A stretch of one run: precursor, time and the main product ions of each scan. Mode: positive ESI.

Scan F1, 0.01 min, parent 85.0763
ion 50.918: 3; ion 54.072: 3; ion 58.066: 4; ion 68.050: 21; ion 85.076: 100

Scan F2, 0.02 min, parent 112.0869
ion 70.066: 11; ion 81.954: 7; ion 85.076: 9; ion 95.060: 10; ion 112.087: 100

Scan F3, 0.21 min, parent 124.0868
ion 54.927: 1; ion 83.061: 10; ion 101.008: 21; ion 107.061: 4; ion 119.019: 100; ion 124.087: 76

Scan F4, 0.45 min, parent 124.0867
ion 83.061: 8; ion 96.081: 1; ion 101.008: 24; ion 107.060: 1; ion 119.019: 100; ion 124.087: 58

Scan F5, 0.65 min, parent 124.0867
ion 83.061: 7; ion 101.009: 21; ion 107.061: 1; ion 119.019: 100; ion 124.086: 54

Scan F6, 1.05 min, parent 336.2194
ion 56.965: 2; ion 96.105: 2; ion 107.061: 2; ion 125.976: 2; ion 202.126: 2; ion 207.997: 9; ion 232.227: 2; ion 256.068: 3; ion 295.194: 32; ion 313.204: 100; ion 331.215: 38

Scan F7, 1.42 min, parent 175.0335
ion 62.982: 6; ion 81.070: 3; ion 119.086: 4; ion 175.033: 100

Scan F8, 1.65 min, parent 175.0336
ion 53.041: 3; ion 65.071: 3; ion 67.987: 3; ion 87.044: 4; ion 105.046: 3; ion 119.086: 4; ion 133.101: 4; ion 175.034: 100

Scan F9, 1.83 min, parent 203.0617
ion 98.987: 2; ion 101.009: 2; ion 101.950: 2; ion 102.091: 4; ion 103.095: 2; ion 116.997: 4; ion 119.019: 5; ion 119.030: 10; ion 120.878: 7; ion 143.030: 18; ion 161.040: 100; ion 179.051: 12; ion 179.992: 4; ion 184.056: 6

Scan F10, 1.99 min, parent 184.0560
ion 101.020: 7; ion 101.950: 3; ion 102.091: 3; ion 118.035: 2; ion 118.046: 8; ion 119.019: 13; ion 119.030: 23; ion 125.107: 7; ion 137.041: 5; ion 143.030: 25; ion 161.040: 100; ion 166.086: 2; ion 179.049: 12; ion 184.057: 6

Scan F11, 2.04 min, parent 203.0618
ion 98.986: 4; ion 101.020: 3; ion 101.950: 5; ion 116.997: 5; ion 118.046: 3; ion 119.019: 4; ion 119.030: 9; ion 125.019: 3; ion 135.007: 4; ion 143.030: 17; ion 161.040: 100; ion 179.050: 11; ion 179.993: 6; ion 184.056: 6

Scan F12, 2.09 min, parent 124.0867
ion 83.061: 12; ion 101.009: 21; ion 107.060: 4; ion 119.019: 100; ion 124.087: 72

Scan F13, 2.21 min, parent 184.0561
ion 86.097: 5; ion 101.009: 4; ion 101.020: 5; ion 101.950: 5; ion 119.019: 11; ion 119.030: 19; ion 119.960: 4; ion 125.000: 3; ion 137.041: 5; ion 137.971: 5; ion 143.030: 22; ion 161.040: 100; ion 179.050: 11; ion 184.056: 5

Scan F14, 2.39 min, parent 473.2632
ion 59.061: 100; ion 95.086: 2; ion 115.981: 1; ion 206.767: 10; ion 261.933: 2; ion 455.348: 2

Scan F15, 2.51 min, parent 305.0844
ion 159.027: 8; ion 173.043: 100; ion 305.084: 25

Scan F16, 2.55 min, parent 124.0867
ion 83.061: 4; ion 101.009: 22; ion 119.019: 100; ion 124.087: 32

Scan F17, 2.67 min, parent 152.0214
ion 56.966: 22; ion 58.066: 100; ion 59.074: 60; ion 90.962: 13; ion 96.045: 20; ion 128.001: 19; ion 152.021: 22

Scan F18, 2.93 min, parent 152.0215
ion 58.066: 91; ion 59.074: 100; ion 84.024: 19; ion 124.075: 22; ion 152.022: 25

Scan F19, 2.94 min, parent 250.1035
ion 105.001: 100; ion 136.048: 42; ion 137.051: 28; ion 161.062: 41

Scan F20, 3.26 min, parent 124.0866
ion 83.061: 5; ion 101.009: 23; ion 119.019: 100; ion 124.087: 37

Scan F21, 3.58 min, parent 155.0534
ion 73.076: 18; ion 95.022: 13; ion 137.107: 19; ion 138.028: 5; ion 155.054: 100

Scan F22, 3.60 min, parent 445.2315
ion 59.061: 100; ion 103.039: 4; ion 157.101: 5; ion 278.097: 4

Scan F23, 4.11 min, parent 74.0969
ion 56.050: 2; ion 57.045: 100; ion 68.047: 1; ion 74.097: 90

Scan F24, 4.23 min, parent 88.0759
ion 58.066: 31; ion 63.975: 4; ion 70.066: 9; ion 88.076: 100

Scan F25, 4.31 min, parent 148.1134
ion 59.010: 1; ion 60.081: 24; ion 72.930: 1; ion 89.041: 16; ion 148.113: 100

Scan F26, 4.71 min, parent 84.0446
ion 56.050: 41; ion 84.045: 100

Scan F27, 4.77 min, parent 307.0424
ion 80.948: 14; ion 175.001: 37; ion 231.994: 3; ion 247.084: 3; ion 289.217: 5; ion 307.043: 100

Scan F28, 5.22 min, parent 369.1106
ion 56.965: 42; ion 176.038: 16; ion 178.053: 22; ion 183.033: 11; ion 192.033: 4; ion 194.049: 5; ion 196.064: 10; ion 201.043: 7; ion 204.033: 11; ion 222.043: 95; ion 240.054: 47; ion 245.060: 5; ion 351.101: 5; ion 369.111: 100

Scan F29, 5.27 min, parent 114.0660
ion 68.050: 5; ion 71.061: 7; ion 73.047: 5; ion 91.058: 18; ion 114.066: 100

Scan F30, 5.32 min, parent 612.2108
ion 56.961: 5; ion 96.030: 5; ion 243.044: 13; ion 261.054: 100; ion 279.063: 20; ion 383.342: 5; ion 408.122: 8; ion 420.420: 5; ion 447.132: 87; ion 509.919: 6; ion 542.605: 5; ion 571.016: 5

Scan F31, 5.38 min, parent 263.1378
ion 70.066: 100; ion 104.993: 13; ion 157.076: 1; ion 263.139: 19

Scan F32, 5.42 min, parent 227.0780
ion 83.022: 1; ion 95.022: 4; ion 112.048: 18; ion 138.027: 24; ion 150.114: 1; ion 155.054: 6; ion 167.054: 100; ion 184.099: 74; ion 185.107: 5; ion 210.057: 2

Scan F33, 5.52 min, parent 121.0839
ion 93.045: 43; ion 94.073: 11; ion 104.058: 49; ion 121.084: 100

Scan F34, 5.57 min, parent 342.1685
ion 56.965: 10; ion 140.038: 4; ion 142.054: 5; ion 160.064: 6; ion 170.048: 7; ion 171.033: 6; ion 188.059: 10; ion 189.043: 10; ion 206.070: 31; ion 224.080: 15; ion 301.143: 37; ion 319.153: 100; ion 337.163: 9; ion 342.169: 8

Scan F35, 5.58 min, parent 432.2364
ion 56.965: 6; ion 142.054: 4; ion 160.064: 5; ion 170.048: 4; ion 188.059: 7; ion 189.043: 10; ion 206.070: 26; ion 224.080: 13; ion 301.143: 41; ion 302.127: 3; ion 319.153: 100; ion 337.164: 9; ion 342.170: 8; ion 432.236: 10

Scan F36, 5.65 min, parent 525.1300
ion 134.149: 3; ion 206.899: 17; ion 344.173: 5; ion 358.191: 7; ion 406.097: 6; ion 407.103: 5; ion 466.118: 47; ion 525.131: 100

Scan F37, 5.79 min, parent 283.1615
ion 74.097: 3; ion 140.068: 50; ion 166.083: 100; ion 283.162: 20

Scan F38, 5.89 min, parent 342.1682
ion 56.965: 15; ion 110.071: 24; ion 142.054: 6; ion 158.049: 5; ion 160.065: 8; ion 170.048: 8; ion 188.059: 11; ion 189.043: 10; ion 206.069: 45; ion 224.080: 22; ion 301.143: 41; ion 319.153: 100; ion 337.164: 9; ion 342.164: 9

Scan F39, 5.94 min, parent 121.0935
ion 58.066: 16; ion 59.069: 8; ion 59.074: 4; ion 60.077: 6; ion 93.045: 19; ion 121.094: 100

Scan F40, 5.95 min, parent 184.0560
ion 101.009: 3; ion 101.019: 4; ion 102.091: 2; ion 118.036: 4; ion 118.046: 6; ion 119.019: 17; ion 119.030: 22; ion 137.040: 2; ion 142.035: 2; ion 142.047: 1; ion 143.030: 23; ion 161.040: 100; ion 179.050: 13; ion 184.056: 6

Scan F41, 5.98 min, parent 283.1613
ion 74.097: 3; ion 89.060: 3; ion 133.086: 2; ion 140.068: 51; ion 166.083: 100; ion 208.775: 2; ion 283.162: 22

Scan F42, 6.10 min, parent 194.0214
ion 58.066: 4; ion 58.961: 1; ion 69.048: 1; ion 112.905: 1; ion 135.044: 15; ion 137.880: 1; ion 149.061: 1; ion 151.908: 1; ion 194.022: 100

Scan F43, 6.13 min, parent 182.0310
ion 85.976: 9; ion 98.976: 100; ion 99.979: 36; ion 116.986: 98; ion 117.989: 21; ion 123.092: 52; ion 134.996: 66; ion 136.000: 43; ion 136.075: 11; ion 166.985: 39

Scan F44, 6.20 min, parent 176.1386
ion 118.086: 24; ion 132.021: 100

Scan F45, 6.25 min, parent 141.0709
ion 74.097: 20; ion 75.100: 92; ion 85.076: 4; ion 98.975: 6; ion 99.979: 14; ion 112.087: 4; ion 115.092: 10; ion 116.986: 12; ion 117.989: 12; ion 123.055: 4; ion 123.091: 3; ion 134.996: 11; ion 135.999: 12; ion 141.072: 100

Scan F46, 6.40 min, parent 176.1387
ion 118.086: 23; ion 132.021: 100; ion 159.863: 7

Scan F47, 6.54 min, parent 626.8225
ion 136.940: 100; ion 176.875: 7; ion 178.872: 3; ion 234.917: 53; ion 332.893: 56; ion 430.867: 3

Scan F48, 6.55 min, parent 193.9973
ion 65.939: 3; ion 94.930: 18; ion 116.930: 3; ion 135.044: 21; ion 188.022: 4; ion 193.998: 100

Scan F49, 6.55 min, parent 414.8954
ion 119.085: 4; ion 136.940: 100; ion 176.875: 11; ion 178.873: 6; ion 208.846: 2; ion 208.867: 3; ion 218.943: 32; ion 234.916: 18; ion 316.919: 10

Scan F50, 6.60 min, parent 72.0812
ion 53.039: 5; ion 55.055: 97; ion 56.050: 11; ion 57.058: 51; ion 72.081: 100

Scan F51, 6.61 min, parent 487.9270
ion 94.930: 5; ion 114.089: 1; ion 136.940: 15; ion 167.215: 1; ion 176.875: 4; ion 178.873: 1; ion 193.998: 100; ion 208.005: 6; ion 234.916: 4; ion 291.974: 29; ion 389.953: 1

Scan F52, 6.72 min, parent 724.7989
ion 136.940: 100; ion 176.875: 7; ion 193.998: 2; ion 234.917: 58; ion 332.893: 62; ion 430.870: 12; ion 528.849: 6

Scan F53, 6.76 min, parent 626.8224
ion 136.940: 100; ion 176.875: 2; ion 234.917: 57; ion 332.893: 60; ion 430.870: 3

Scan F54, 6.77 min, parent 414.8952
ion 119.086: 5; ion 124.166: 1; ion 136.940: 100; ion 176.875: 4; ion 178.873: 1; ion 184.899: 1; ion 218.943: 28; ion 234.916: 19; ion 261.238: 1; ion 286.772: 1; ion 316.920: 12; ion 362.424: 1

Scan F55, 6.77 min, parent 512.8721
ion 136.940: 100; ion 176.875: 6; ion 178.873: 5; ion 207.019: 4; ion 207.042: 3; ion 218.943: 17; ion 223.229: 1; ion 234.917: 38; ion 244.271: 1; ion 316.920: 30; ion 332.896: 7

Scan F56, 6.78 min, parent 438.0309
ion 169.134: 3; ion 176.874: 44; ion 183.005: 39; ion 242.078: 100; ion 242.105: 5; ion 257.993: 14; ion 295.947: 5

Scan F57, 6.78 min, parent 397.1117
ion 136.940: 7; ion 160.899: 2; ion 176.875: 10; ion 183.005: 31; ion 193.997: 10; ion 242.050: 4; ion 242.078: 100; ion 298.921: 11

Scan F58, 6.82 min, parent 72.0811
ion 53.039: 5; ion 55.055: 97; ion 56.050: 12; ion 57.058: 49; ion 72.081: 100

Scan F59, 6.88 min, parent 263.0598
ion 82.999: 1; ion 85.029: 4; ion 86.032: 2; ion 101.009: 6; ion 104.993: 14; ion 119.019: 11; ion 143.019: 78; ion 161.029: 100; ion 173.029: 2; ion 179.039: 2; ion 184.045: 7; ion 203.039: 49; ion 209.257: 2; ion 263.059: 4

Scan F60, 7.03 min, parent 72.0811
ion 53.039: 5; ion 55.055: 100; ion 56.050: 12; ion 57.058: 46; ion 72.081: 93

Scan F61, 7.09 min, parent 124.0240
ion 101.009: 22; ion 119.019: 100; ion 124.024: 1

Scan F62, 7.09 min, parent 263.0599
ion 82.999: 1; ion 101.009: 5; ion 104.992: 8; ion 119.019: 10; ion 143.019: 78; ion 161.029: 100; ion 173.029: 3; ion 179.040: 2; ion 184.045: 6; ion 191.039: 1; ion 203.040: 54; ion 221.050: 3; ion 263.059: 5

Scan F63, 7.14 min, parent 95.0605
ion 51.019: 4; ion 54.034: 4; ion 68.050: 26; ion 95.061: 100

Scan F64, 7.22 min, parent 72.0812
ion 53.039: 6; ion 55.055: 84; ion 56.050: 11; ion 57.058: 45; ion 72.081: 100

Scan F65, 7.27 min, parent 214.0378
ion 56.965: 6; ion 59.075: 4; ion 70.066: 90; ion 98.976: 63; ion 116.986: 55; ion 134.996: 30; ion 145.060: 4; ion 154.018: 5; ion 168.033: 7; ion 172.029: 8; ion 186.043: 9; ion 190.039: 18; ion 208.049: 4; ion 214.038: 100

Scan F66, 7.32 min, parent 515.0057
ion 104.992: 94; ion 186.995: 72; ion 268.997: 100; ion 351.001: 5; ion 433.003: 6

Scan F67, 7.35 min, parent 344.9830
ion 104.992: 100; ion 180.978: 4; ion 198.989: 1; ion 262.981: 92; ion 344.984: 11

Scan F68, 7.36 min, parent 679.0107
ion 104.992: 100; ion 186.995: 95; ion 268.998: 90; ion 351.000: 11; ion 433.003: 48; ion 515.006: 14

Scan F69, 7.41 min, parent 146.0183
ion 64.992: 4; ion 82.065: 27; ion 100.076: 100; ion 104.993: 5

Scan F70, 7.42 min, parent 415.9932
ion 128.953: 1; ion 169.985: 100; ion 251.988: 19; ion 333.991: 22

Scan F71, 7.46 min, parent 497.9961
ion 104.993: 5; ion 128.953: 22; ion 169.985: 100; ion 186.995: 2; ion 251.988: 18; ion 292.960: 2; ion 316.921: 2; ion 333.991: 29

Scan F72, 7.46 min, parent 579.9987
ion 104.992: 15; ion 128.953: 35; ion 169.985: 100; ion 186.995: 10; ion 234.916: 6; ion 251.988: 23; ion 268.998: 6; ion 292.960: 6; ion 316.920: 9; ion 333.991: 58; ion 398.923: 2; ion 415.996: 7; ion 497.997: 4; ion 562.929: 2

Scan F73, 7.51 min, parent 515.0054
ion 104.992: 90; ion 186.995: 60; ion 268.998: 100; ion 351.000: 5; ion 433.003: 6

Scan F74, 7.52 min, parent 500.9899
ion 90.977: 5; ion 104.992: 100; ion 142.969: 3; ion 172.979: 18; ion 186.995: 72; ion 254.982: 36; ion 268.998: 72; ion 336.985: 4; ion 351.000: 3; ion 418.986: 4

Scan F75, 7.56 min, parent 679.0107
ion 104.992: 100; ion 186.995: 86; ion 268.998: 90; ion 351.000: 14; ion 433.003: 56; ion 515.007: 18

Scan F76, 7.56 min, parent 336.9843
ion 50.997: 4; ion 90.977: 4; ion 104.992: 100; ion 142.968: 5; ion 172.979: 31; ion 186.995: 46; ion 188.202: 3; ion 254.984: 26; ion 268.998: 15

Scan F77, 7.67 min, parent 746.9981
ion 90.977: 2; ion 104.992: 100; ion 172.980: 7; ion 186.995: 98; ion 254.982: 17; ion 268.998: 88; ion 351.000: 5; ion 418.987: 15; ion 433.003: 28; ion 500.991: 13; ion 515.008: 11

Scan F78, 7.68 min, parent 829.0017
ion 90.977: 2; ion 104.992: 98; ion 172.980: 6; ion 186.995: 100; ion 254.982: 16; ion 268.998: 97; ion 350.999: 7; ion 418.986: 11; ion 433.004: 28; ion 500.991: 19; ion 515.007: 27

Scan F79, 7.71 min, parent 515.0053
ion 104.992: 100; ion 186.995: 70; ion 268.998: 88; ion 351.000: 4; ion 433.003: 4

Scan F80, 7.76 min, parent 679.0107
ion 104.992: 90; ion 186.995: 100; ion 268.998: 98; ion 351.000: 10; ion 433.003: 39; ion 515.006: 12

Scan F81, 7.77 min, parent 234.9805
ion 62.982: 3; ion 71.983: 19; ion 86.993: 2; ion 87.977: 61; ion 120.975: 2; ion 136.970: 7; ion 141.999: 9; ion 169.993: 10; ion 181.991: 32; ion 190.991: 2; ion 191.975: 4; ion 209.986: 17; ion 216.970: 6; ion 234.981: 100

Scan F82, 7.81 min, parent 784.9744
ion 104.992: 1; ion 128.953: 100; ion 186.995: 1; ion 268.998: 1; ion 292.959: 38; ion 316.920: 1; ion 374.961: 7; ion 456.965: 12; ion 538.968: 11; ion 620.971: 3

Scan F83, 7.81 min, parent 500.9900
ion 90.977: 5; ion 104.992: 100; ion 172.979: 9; ion 186.995: 63; ion 254.982: 29; ion 268.998: 67; ion 336.986: 2; ion 350.999: 2; ion 418.986: 3

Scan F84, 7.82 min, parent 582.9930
ion 90.977: 4; ion 104.992: 100; ion 172.980: 7; ion 186.995: 79; ion 254.982: 24; ion 268.998: 72; ion 336.986: 3; ion 351.000: 5; ion 418.988: 10; ion 433.004: 10; ion 500.991: 3

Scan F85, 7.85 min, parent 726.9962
ion 128.953: 39; ion 234.917: 44; ion 256.963: 54; ion 274.973: 77; ion 296.955: 11; ion 316.920: 72; ion 338.965: 100; ion 378.957: 8; ion 398.924: 14; ion 420.969: 36; ion 480.925: 16; ion 502.972: 24; ion 562.928: 11; ion 584.974: 26

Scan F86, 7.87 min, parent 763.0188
ion 104.992: 100; ion 105.996: 10; ion 106.997: 9; ion 186.995: 85; ion 187.998: 15; ion 188.999: 17; ion 268.998: 68; ion 270.001: 19; ion 271.002: 31; ion 433.003: 17; ion 434.007: 10; ion 435.009: 25; ion 515.007: 8; ion 517.012: 18

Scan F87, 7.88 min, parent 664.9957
ion 90.977: 4; ion 104.992: 100; ion 172.980: 8; ion 186.995: 89; ion 254.982: 19; ion 268.998: 81; ion 336.987: 3; ion 351.001: 9; ion 418.988: 19; ion 433.004: 30; ion 500.989: 7; ion 515.011: 6

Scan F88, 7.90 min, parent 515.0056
ion 104.992: 85; ion 186.995: 58; ion 268.998: 100; ion 351.001: 5; ion 433.003: 5

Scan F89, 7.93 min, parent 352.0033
ion 104.992: 100; ion 105.996: 34; ion 186.995: 38; ion 187.999: 43; ion 268.997: 10; ion 270.001: 34

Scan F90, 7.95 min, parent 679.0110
ion 104.992: 92; ion 186.995: 97; ion 268.998: 100; ion 351.000: 12; ion 433.003: 49; ion 515.007: 14

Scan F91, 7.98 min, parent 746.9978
ion 90.977: 2; ion 104.992: 100; ion 172.980: 7; ion 186.995: 95; ion 254.982: 16; ion 268.998: 98; ion 351.000: 7; ion 418.988: 17; ion 433.003: 37; ion 500.991: 16; ion 515.006: 16

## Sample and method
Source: Homo sapiens
Acquired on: Q-Exactive HF
Study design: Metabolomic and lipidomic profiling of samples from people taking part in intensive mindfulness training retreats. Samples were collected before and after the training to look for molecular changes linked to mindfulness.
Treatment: before mindfulness training (control)
Time: before training
Data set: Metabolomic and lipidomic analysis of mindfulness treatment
